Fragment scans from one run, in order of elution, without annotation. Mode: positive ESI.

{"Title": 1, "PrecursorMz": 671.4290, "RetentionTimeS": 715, "msms": [[653.5046, 27.0], [640.0297, 26.1], [577.2854, 53.2], [571.3763, 100.0], [491.2502, 22.5], [470.9963, 30.6], [459.2762, 36.0], [315.1388, 37.8], [302.0564, 22.5], [297.1353, 21.6]]}

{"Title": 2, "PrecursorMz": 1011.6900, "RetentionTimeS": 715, "msms": [[1011.6890, 100.0], [994.4305, 2.9], [966.9597, 2.9], [731.4629, 3.6], [696.7231, 8.4], [555.1522, 2.6], [455.1830, 2.6], [376.0959, 4.6], [369.8863, 3.0], [313.1556, 3.0]]}

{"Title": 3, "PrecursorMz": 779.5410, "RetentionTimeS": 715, "msms": [[779.5516, 100.0], [744.4932, 16.8], [738.3851, 3.1], [675.8799, 3.4], [549.8801, 3.0], [528.2267, 4.7], [381.1920, 3.0], [312.7574, 2.6], [177.1120, 2.6], [164.9208, 4.5]]}

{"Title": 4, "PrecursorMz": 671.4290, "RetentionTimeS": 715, "msms": [[671.4376, 100.0], [657.7057, 5.1], [642.3173, 5.1], [545.3523, 3.6], [503.2666, 7.4], [489.3652, 5.5], [269.0388, 3.6], [268.9109, 3.0], [226.7623, 4.8], [117.0970, 3.0]]}

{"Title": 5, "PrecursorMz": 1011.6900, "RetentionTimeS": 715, "msms": [[1011.6801, 100.0], [970.9393, 4.7], [951.5396, 3.7], [904.7982, 5.5], [896.4907, 3.5], [783.3345, 2.9], [602.7714, 4.0], [502.9214, 3.4], [410.9280, 4.0], [315.7448, 2.9]]}

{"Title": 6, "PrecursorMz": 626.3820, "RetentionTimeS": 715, "msms": [[563.1766, 65.2], [555.2703, 54.3], [473.0048, 47.8], [453.3477, 71.7], [437.3044, 52.1], [429.1139, 47.8], [428.2293, 100.0], [334.9377, 65.2], [291.1073, 54.3], [184.0736, 67.4]]}

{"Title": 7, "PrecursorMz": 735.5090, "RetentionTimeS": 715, "msms": [[735.5200, 100.0], [719.7462, 2.3], [699.3710, 1.9], [678.9656, 2.4], [636.4570, 2.3], [595.4521, 4.2], [593.2830, 1.9], [413.8032, 2.1], [168.0701, 4.5], [167.1761, 2.1]]}

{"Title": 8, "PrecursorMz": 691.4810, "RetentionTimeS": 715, "msms": [[650.2465, 70.8], [617.5283, 61.0], [551.5145, 58.5], [431.1383, 80.5], [423.7050, 100.0], [402.0854, 70.8], [338.1826, 100.0], [245.1506, 73.1], [171.1019, 51.2], [157.1037, 56.1]]}

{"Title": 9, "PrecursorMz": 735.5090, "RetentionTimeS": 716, "msms": [[701.4686, 65.9], [692.6669, 56.8], [548.1882, 56.8], [516.3388, 100.0], [340.2042, 61.4], [327.8248, 54.6], [219.2106, 81.9], [215.0864, 59.1], [175.1286, 54.6], [108.0830, 59.1]]}

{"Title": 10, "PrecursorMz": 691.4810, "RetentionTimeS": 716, "msms": [[657.3822, 59.4], [651.3397, 62.2], [605.4742, 62.2], [551.5105, 100.0], [531.3536, 75.6], [433.0900, 59.4], [407.2601, 81.1], [374.8470, 64.9], [367.1782, 64.9], [184.1291, 70.3]]}

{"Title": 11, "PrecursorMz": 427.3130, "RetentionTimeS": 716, "msms": [[427.3066, 100.0], [366.3226, 55.0], [355.1092, 43.3], [259.1163, 53.3], [254.1698, 46.7], [240.0272, 63.3], [215.0883, 41.7], [189.0816, 55.0], [161.1342, 48.3], [121.1034, 50.0]]}

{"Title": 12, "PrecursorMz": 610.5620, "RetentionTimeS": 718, "msms": [[610.5533, 45.8], [593.4579, 20.1], [548.3985, 10.7], [424.4970, 13.1], [411.0754, 10.7], [311.2990, 33.0], [283.2632, 100.0], [281.0616, 11.5], [255.2343, 27.1], [89.0589, 10.7]]}

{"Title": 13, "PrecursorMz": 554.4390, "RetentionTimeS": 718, "msms": [[537.4282, 83.1], [537.3986, 94.9], [506.2255, 52.5], [497.3722, 55.9], [469.2698, 67.8], [220.0605, 67.8], [194.9174, 52.5], [97.1026, 100.0], [95.0563, 57.6], [90.0618, 74.6]]}

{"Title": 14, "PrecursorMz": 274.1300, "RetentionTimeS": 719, "msms": [[259.1437, 71.9], [196.0797, 71.9], [193.1391, 71.9], [191.0852, 39.1], [174.0522, 40.6], [131.9209, 100.0], [118.0666, 64.1], [107.0948, 68.7], [105.0689, 35.9], [102.0882, 62.5]]}

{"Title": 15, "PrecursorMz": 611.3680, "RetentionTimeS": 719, "msms": [[600.2346, 73.9], [538.8318, 47.8], [485.3593, 54.3], [483.3131, 45.6], [356.0840, 50.0], [284.2657, 100.0], [223.0810, 45.6], [181.1223, 89.1], [177.1112, 45.6], [107.9696, 47.8]]}

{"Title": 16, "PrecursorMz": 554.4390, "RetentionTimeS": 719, "msms": [[525.3168, 79.6], [520.8118, 57.4], [371.2226, 57.4], [327.2076, 77.8], [309.1879, 85.2], [239.1588, 72.2], [133.0847, 74.1], [117.0991, 100.0], [89.0584, 85.2], [83.0881, 77.8]]}

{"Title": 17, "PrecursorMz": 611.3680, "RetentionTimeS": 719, "msms": [[531.4634, 75.0], [389.3629, 70.0], [355.1948, 100.0], [337.1259, 62.5], [318.2437, 62.5], [283.2698, 57.5], [252.8615, 80.0], [237.1342, 55.0], [193.0853, 67.5], [189.0408, 82.5]]}

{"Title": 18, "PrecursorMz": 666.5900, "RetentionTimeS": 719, "msms": [[621.4403, 23.6], [564.3611, 14.2], [540.4304, 16.5], [332.1140, 14.2], [331.1601, 20.9], [309.2816, 55.5], [284.2681, 14.6], [283.2626, 100.0], [281.2477, 25.6], [194.1189, 15.4]]}

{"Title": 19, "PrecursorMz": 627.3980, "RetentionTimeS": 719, "msms": [[610.2405, 63.1], [566.4129, 78.9], [477.1530, 71.0], [399.1930, 65.7], [355.1946, 73.7], [317.2252, 94.7], [222.1534, 73.7], [216.8730, 63.1], [133.0853, 100.0], [87.0475, 63.1]]}

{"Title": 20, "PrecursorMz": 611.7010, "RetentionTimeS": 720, "msms": [[605.6838, 51.6], [570.3962, 100.0], [495.3371, 93.3], [471.2049, 43.3], [450.1121, 45.0], [415.2641, 46.6], [411.2832, 50.0], [368.9287, 50.0], [312.3070, 41.7], [261.2650, 45.0]]}

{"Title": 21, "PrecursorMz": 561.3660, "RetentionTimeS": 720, "msms": [[544.8387, 26.2], [543.6871, 40.2], [525.4188, 34.6], [499.3284, 50.5], [403.2321, 100.0], [333.8615, 30.0], [281.8683, 31.8], [273.1166, 33.7], [231.1956, 24.3], [223.1122, 28.1]]}

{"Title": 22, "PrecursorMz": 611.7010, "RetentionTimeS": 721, "msms": [[594.4405, 51.5], [581.2830, 42.4], [575.8760, 45.4], [548.6201, 80.3], [536.5810, 50.0], [528.1758, 50.0], [510.3553, 100.0], [424.2156, 45.4], [355.0811, 59.1], [257.1966, 43.9]]}

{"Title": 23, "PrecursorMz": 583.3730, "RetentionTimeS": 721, "msms": [[565.4575, 58.9], [501.4012, 100.0], [462.1625, 58.9], [460.1686, 98.2], [300.9156, 60.7], [262.1973, 48.2], [242.0971, 57.2], [215.1373, 46.4], [133.0889, 48.2], [89.0613, 85.7]]}

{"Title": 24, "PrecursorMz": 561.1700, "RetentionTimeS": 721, "msms": [[543.4419, 16.8], [542.9490, 13.9], [542.4613, 12.6], [473.2154, 13.0], [430.2684, 18.1], [404.2513, 13.9], [404.2330, 17.2], [403.2319, 100.0], [339.2791, 14.3], [117.0273, 13.0]]}

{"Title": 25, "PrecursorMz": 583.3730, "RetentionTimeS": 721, "msms": [[548.3761, 60.0], [529.2007, 60.0], [460.1541, 77.5], [456.3314, 67.5], [420.9975, 70.0], [371.2293, 100.0], [262.0316, 75.0], [177.1144, 60.0], [117.0931, 70.0], [115.0762, 65.0]]}

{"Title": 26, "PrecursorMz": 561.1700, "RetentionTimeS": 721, "msms": [[516.2401, 19.9], [513.8384, 36.9], [497.2789, 35.5], [459.3401, 63.1], [439.0642, 27.7], [403.2408, 27.4], [363.3417, 20.6], [306.1676, 18.4], [293.1904, 100.0], [219.1223, 18.4]]}

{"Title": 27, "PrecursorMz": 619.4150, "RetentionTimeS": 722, "msms": [[583.9257, 34.0], [583.3741, 100.0], [565.3269, 26.0], [436.2672, 28.0], [421.2771, 24.0], [380.3250, 27.0], [377.2072, 24.0], [319.1089, 24.0], [311.2241, 27.0], [251.1589, 28.0]]}

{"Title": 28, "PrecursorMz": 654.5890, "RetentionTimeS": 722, "msms": [[654.5927, 73.1], [455.3116, 10.0], [312.3066, 16.2], [311.3095, 19.6], [311.2954, 20.3], [297.2928, 21.3], [297.2805, 51.2], [283.2652, 100.0], [283.2558, 31.8], [269.2534, 49.9]]}

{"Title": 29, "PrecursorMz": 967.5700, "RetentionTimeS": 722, "msms": [[967.5696, 100.0], [881.1794, 1.8], [767.4624, 1.8], [733.4879, 2.0], [661.2995, 2.5], [601.7285, 6.0], [574.3085, 1.8], [486.1973, 2.0], [422.2000, 2.2]]}

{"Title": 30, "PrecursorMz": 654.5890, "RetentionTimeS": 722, "msms": [[638.4760, 13.8], [311.2870, 12.0], [301.0829, 8.5], [298.2859, 9.7], [297.2914, 17.3], [297.2818, 20.9], [297.2722, 16.4], [283.2692, 100.0], [269.2659, 10.6], [269.2488, 8.8]]}

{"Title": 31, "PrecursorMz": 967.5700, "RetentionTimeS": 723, "msms": [[967.5635, 100.0], [956.7692, 3.6], [950.3855, 2.7], [860.6646, 2.7], [811.4130, 2.9], [722.3454, 3.2], [632.5721, 5.0], [603.3811, 5.7], [505.3401, 3.4], [479.2534, 3.4]]}

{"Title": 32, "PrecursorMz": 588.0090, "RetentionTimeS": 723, "msms": [[547.3051, 22.2], [547.1796, 23.4], [409.3467, 20.9], [323.2674, 16.5], [303.0448, 15.2], [265.1436, 100.0], [212.1411, 33.5], [173.0956, 29.8], [158.9869, 18.4], [156.9456, 15.8]]}

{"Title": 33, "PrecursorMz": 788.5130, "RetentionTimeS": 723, "msms": [[744.3660, 66.7], [742.3910, 61.5], [559.2753, 48.7], [472.4014, 51.3], [448.2058, 84.6], [421.6721, 61.5], [371.1986, 100.0], [360.1778, 56.4], [353.1868, 48.7], [173.1228, 76.9]]}

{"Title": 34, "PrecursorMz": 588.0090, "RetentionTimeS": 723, "msms": [[571.3360, 60.0], [548.3703, 94.3], [544.0035, 62.9], [542.9686, 88.6], [503.2722, 71.5], [427.8901, 94.3], [288.2156, 85.8], [275.1752, 100.0], [173.0576, 71.5], [101.0609, 82.9]]}

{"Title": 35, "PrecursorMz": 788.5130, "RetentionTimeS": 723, "msms": [[788.5181, 100.0], [697.6434, 5.6], [682.2117, 2.9], [663.2925, 3.2], [660.4559, 3.5], [614.4084, 3.6], [479.8090, 4.9], [471.1828, 3.5], [439.5133, 4.3], [189.1472, 2.8]]}

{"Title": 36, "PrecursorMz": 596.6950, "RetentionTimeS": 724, "msms": [[596.6946, 100.0], [582.3706, 44.0], [578.0335, 41.2], [525.9797, 48.1], [374.9597, 30.2], [366.1554, 44.0], [288.6900, 30.2], [264.1972, 33.0], [159.1189, 74.2], [60.0522, 35.7]]}

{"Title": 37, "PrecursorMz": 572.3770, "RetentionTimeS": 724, "msms": [[526.4183, 82.9], [516.3939, 74.3], [514.3876, 91.5], [474.2712, 74.3], [435.0464, 74.3], [391.0087, 97.2], [333.2043, 80.0], [305.3035, 80.0], [297.0670, 80.0], [198.8698, 100.0]]}

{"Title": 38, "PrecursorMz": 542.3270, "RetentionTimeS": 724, "msms": [[542.3221, 85.7], [511.4056, 50.0], [502.3650, 50.0], [501.3947, 61.9], [442.1475, 69.0], [373.8307, 50.0], [259.1304, 57.1], [210.1087, 54.8], [208.1326, 100.0], [144.0812, 50.0]]}

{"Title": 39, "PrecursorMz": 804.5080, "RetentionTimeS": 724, "msms": [[804.5190, 100.0], [651.3727, 2.6], [643.6035, 2.5], [591.6902, 4.3], [585.7316, 3.1], [548.2354, 3.7], [526.4645, 2.6], [522.4620, 2.9], [133.0925, 5.3], [123.9365, 2.8]]}

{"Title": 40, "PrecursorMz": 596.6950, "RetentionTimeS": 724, "msms": [[578.3351, 63.1], [569.3107, 38.5], [562.2530, 52.3], [533.8526, 55.4], [325.3174, 36.9], [319.2168, 61.5], [315.1918, 43.1], [277.1008, 100.0], [275.1446, 41.5], [128.0680, 46.1]]}

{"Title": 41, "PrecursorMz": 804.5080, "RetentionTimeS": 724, "msms": [[804.5156, 100.0], [759.0707, 3.5], [753.5012, 3.8], [668.3872, 3.0], [659.4296, 6.4], [579.4305, 11.3], [561.3577, 3.2], [468.4268, 4.1], [172.1177, 4.7], [146.0876, 3.0]]}

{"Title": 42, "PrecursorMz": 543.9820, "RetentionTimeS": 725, "msms": [[534.8005, 50.0], [526.0368, 100.0], [506.3224, 34.2], [476.5632, 32.9], [463.2015, 54.9], [414.9370, 32.9], [410.9596, 41.5], [362.9990, 30.5], [317.1728, 39.0], [89.0657, 48.8]]}

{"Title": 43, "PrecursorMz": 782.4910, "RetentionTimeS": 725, "msms": [[782.4955, 100.0], [768.7993, 1.5], [725.3768, 1.2], [649.4106, 2.2], [424.8372, 1.2], [319.2175, 1.2], [256.8158, 1.2], [177.1056, 1.3], [146.0875, 1.6], [117.0929, 2.9]]}

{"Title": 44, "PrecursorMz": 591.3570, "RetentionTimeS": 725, "msms": [[492.4033, 18.9], [476.7031, 16.5], [441.7938, 26.8], [331.2254, 100.0], [319.1761, 24.4], [220.0225, 15.7], [171.1153, 16.5], [95.0795, 22.0], [80.9502, 15.7], [79.0552, 16.5]]}

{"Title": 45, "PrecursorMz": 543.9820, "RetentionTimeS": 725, "msms": [[529.0475, 48.1], [499.4077, 57.7], [463.1981, 42.3], [274.2197, 48.1], [267.1615, 100.0], [196.1034, 48.1], [179.1100, 40.4], [179.0315, 40.4], [148.0204, 46.1], [97.1046, 59.6]]}

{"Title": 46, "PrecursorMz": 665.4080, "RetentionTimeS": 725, "msms": [[607.3839, 35.2], [505.3474, 42.8], [492.3579, 41.9], [478.3445, 54.3], [409.1888, 46.7], [407.2284, 100.0], [362.8830, 36.2], [331.1262, 32.4], [280.2610, 35.2], [259.1696, 40.9]]}

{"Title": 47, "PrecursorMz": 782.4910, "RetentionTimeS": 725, "msms": [[782.4996, 100.0], [640.8843, 2.6], [625.8837, 2.0], [582.5251, 5.7], [568.0630, 2.4], [503.7798, 2.5], [398.3650, 2.5], [227.1334, 2.6], [186.1321, 2.6], [184.0791, 3.7]]}

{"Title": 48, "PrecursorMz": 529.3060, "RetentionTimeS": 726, "msms": [[529.2983, 48.3], [488.9528, 33.4], [448.2195, 38.6], [448.2033, 100.0], [280.2006, 32.0], [200.8554, 39.0], [183.9301, 32.0], [177.1095, 48.8], [167.1226, 59.9], [164.9255, 55.7]]}

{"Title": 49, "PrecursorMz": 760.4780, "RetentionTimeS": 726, "msms": [[760.4854, 100.0], [725.4004, 2.5], [720.3764, 1.3], [561.1639, 1.3], [537.4344, 1.3], [456.1962, 1.3], [429.3774, 1.5], [411.3701, 1.2], [396.2343, 1.4], [393.2851, 1.4]]}

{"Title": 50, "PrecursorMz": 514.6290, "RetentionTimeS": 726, "msms": [[475.3816, 29.0], [475.2907, 25.8], [448.2331, 26.9], [402.3101, 25.8], [379.2299, 29.0], [362.1948, 29.0], [284.2700, 100.0], [259.0901, 35.5], [249.0427, 24.7], [191.0569, 31.2]]}

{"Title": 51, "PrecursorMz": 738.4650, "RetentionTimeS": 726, "msms": [[738.4741, 100.0], [597.4916, 1.5], [589.5153, 0.9], [553.4634, 1.1], [423.1978, 0.8], [397.7820, 0.8], [378.9957, 0.8], [228.9492, 1.0], [155.0993, 1.0], [65.0282, 0.8]]}

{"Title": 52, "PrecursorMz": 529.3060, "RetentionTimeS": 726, "msms": [[503.2535, 40.0], [471.2505, 40.0], [448.2326, 100.0], [448.2066, 40.0], [405.2994, 36.7], [336.9704, 36.7], [335.2403, 46.7], [328.2292, 45.0], [262.9632, 35.0], [146.1078, 63.3]]}

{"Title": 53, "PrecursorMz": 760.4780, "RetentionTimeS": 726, "msms": [[760.4866, 100.0], [675.3076, 1.2], [636.4506, 0.8], [603.9092, 1.1], [566.2408, 1.5], [561.2706, 0.8], [514.6545, 0.8], [489.1925, 0.9], [468.4153, 1.3], [185.0861, 2.3]]}

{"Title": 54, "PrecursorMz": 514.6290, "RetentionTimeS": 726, "msms": [[473.3375, 75.8], [464.5679, 66.7], [463.4915, 90.9], [415.2400, 72.7], [371.9760, 66.7], [361.1953, 100.0], [345.2059, 72.7], [247.0477, 87.9], [229.1310, 72.7], [108.0506, 72.7]]}

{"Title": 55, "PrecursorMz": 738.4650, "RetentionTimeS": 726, "msms": [[620.5096, 58.7], [597.4686, 54.4], [577.8928, 60.9], [540.3734, 52.2], [507.2039, 56.5], [396.2662, 100.0], [256.1512, 56.5], [160.0376, 54.4], [121.0751, 54.4], [89.0544, 50.0]]}

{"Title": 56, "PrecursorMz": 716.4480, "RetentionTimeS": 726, "msms": [[694.2104, 71.7], [669.4414, 71.7], [616.7623, 93.3], [602.3582, 76.6], [576.5101, 71.7], [575.4987, 71.7], [526.7821, 51.7], [434.1081, 86.6], [401.9657, 100.0], [393.9800, 68.3]]}

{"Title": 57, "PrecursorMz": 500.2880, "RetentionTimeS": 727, "msms": [[460.3246, 56.5], [459.2885, 66.1], [459.2598, 54.8], [459.1240, 59.7], [454.2963, 100.0], [358.1690, 40.3], [157.1712, 98.4], [144.0775, 35.5], [133.0843, 37.1], [77.0408, 51.6]]}

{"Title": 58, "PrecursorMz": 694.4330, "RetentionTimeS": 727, "msms": [[692.7364, 39.0], [631.2915, 64.6], [621.4045, 52.4], [582.8957, 41.5], [582.4083, 100.0], [519.8477, 50.0], [516.0302, 37.8], [459.1774, 39.0], [415.2541, 48.8], [341.1837, 53.6]]}

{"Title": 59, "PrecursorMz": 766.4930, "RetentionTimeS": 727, "msms": [[766.4990, 100.0], [710.4058, 6.8], [708.4130, 7.8], [666.8979, 6.8], [526.7804, 9.4], [499.0696, 7.3], [438.2582, 8.1], [369.7045, 7.8], [307.1776, 9.1], [184.0772, 7.6]]}

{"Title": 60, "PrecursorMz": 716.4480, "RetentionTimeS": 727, "msms": [[683.6825, 23.0], [584.4361, 21.7], [575.5124, 100.0], [569.9469, 21.7], [526.5783, 21.7], [512.4700, 25.7], [466.1778, 29.6], [448.2185, 21.7], [177.1176, 17.8]]}

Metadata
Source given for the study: cover crops
Preparation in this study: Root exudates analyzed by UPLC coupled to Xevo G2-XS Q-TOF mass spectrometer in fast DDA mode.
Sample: material: root exudate
Title: CoverCrop RootExudates LCMS/MS DDA
MassIVE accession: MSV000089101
